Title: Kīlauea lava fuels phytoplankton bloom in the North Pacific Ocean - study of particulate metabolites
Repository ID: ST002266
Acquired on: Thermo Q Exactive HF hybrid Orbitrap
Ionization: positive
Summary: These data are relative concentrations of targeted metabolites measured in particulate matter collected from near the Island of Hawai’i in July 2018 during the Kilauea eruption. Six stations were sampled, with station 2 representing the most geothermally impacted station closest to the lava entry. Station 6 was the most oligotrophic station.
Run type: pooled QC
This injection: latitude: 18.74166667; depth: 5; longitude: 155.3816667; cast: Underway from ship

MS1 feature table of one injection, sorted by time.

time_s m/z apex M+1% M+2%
59 100.033 5.1e4 - -
59 292.942 5.0e4 - -
59 241.155 3.9e4 - -
59 143.068 1.2e5 - -
59 336.165 5.8e4 - -
59 148.112 3.8e4 - -
59 217.155 1.7e5 - -
59 129.979 1.4e5 - -
59 329.171 1.3e5 - -
59 223.097 9.7e4 - -
59 161.597 7.9e4 - -
59 180.574 5.1e4 - -
59 179.064 3.4e4 - -
60 218.139 5.0e5 10 -
60 122.547 4.3e5 - -
60 260.936 8.5e4 - -
60 374.203 5.2e4 - -
60 103.032 4.4e4 - -
60 197.154 3.4e4 - -
60 338.182 1.1e5 - -
60 186.112 9.3e4 - -
60 261.145 8.9e4 - -
60 280.993 4.7e4 - -
60 229.072 4.0e4 - -
60 237.904 3.8e4 - -
60 347.193 3.7e4 - -
60 104.908 3.6e4 - -
60 139.050 6.0e5 - -
60 174.953 4.4e5 - -
60 282.095 2.3e5 - -
60 195.959 1.7e5 - -
60 162.007 1.5e5 - -
60 175.079 1.3e5 - -
60 92.523 8.3e4 - -
60 294.074 7.0e4 - -
60 141.983 6.4e4 - -
60 174.149 5.1e4 - -
60 165.091 4.4e4 - -
61 100.113 3.8e5 - -
61 115.958 1.2e5 - -
61 151.937 1.1e5 - -
61 97.515 9.5e4 - -
61 195.121 8.2e4 - -
61 180.575 5.4e4 - -
61 93.045 5.3e4 - -
61 366.188 5.2e4 - -
61 276.933 4.3e4 - -
61 168.010 3.8e4 - -
61 151.075 3.6e4 - -
61 246.021 3.6e4 - -
61 141.047 7.1e5 - -
61 236.985 1.9e5 - -
61 160.108 1.6e5 - -
61 183.598 1.6e5 - -
61 189.959 1.5e5 - -
61 182.590 9.0e4 - -
61 215.980 7.8e4 - -
61 150.077 6.7e4 - -
61 352.057 4.6e4 - -
61 143.011 4.2e4 - -
61 269.101 2.9e5 - -
61 272.092 2.2e5 - -
61 111.969 2.1e5 - -
61 131.930 1.9e5 - -
61 187.144 1.7e5 - -
61 290.086 1.4e5 - -
61 295.096 7.4e4 - -
61 295.071 6.1e4 - -
61 227.102 5.1e4 - -
61 215.139 5.1e4 - -
61 319.879 5.0e4 - -
61 200.008 4.8e4 - -
61 132.975 4.1e4 - -
61 105.034 3.7e4 - -
61 129.053 3.6e4 - -
62 218.975 6.0e5 - -
62 269.088 4.1e5 - -
62 149.940 3.6e5 - -
62 291.070 2.7e5 - -
62 234.947 1.5e5 - -
62 133.927 6.6e4 - -
62 206.121 6.3e4 - -
62 147.990 5.5e4 - -
62 224.012 4.9e4 - -
62 176.992 3.9e4 - -
62 141.959 6.0e5 - -
62 222.116 2.0e5 - -
62 158.118 1.5e5 - -
62 99.014 1.3e5 - -
62 181.122 4.4e4 - -
62 140.534 4.1e4 - -
62 263.926 4.0e4 - -
62 260.001 2.6e5 - -
62 196.048 1.3e5 - -
62 145.000 7.5e4 - -
62 193.974 5.1e4 - -
62 97.969 4.4e4 - -
62 220.970 3.8e4 - -
62 167.070 3.2e4 - -
63 153.041 3.0e5 - -
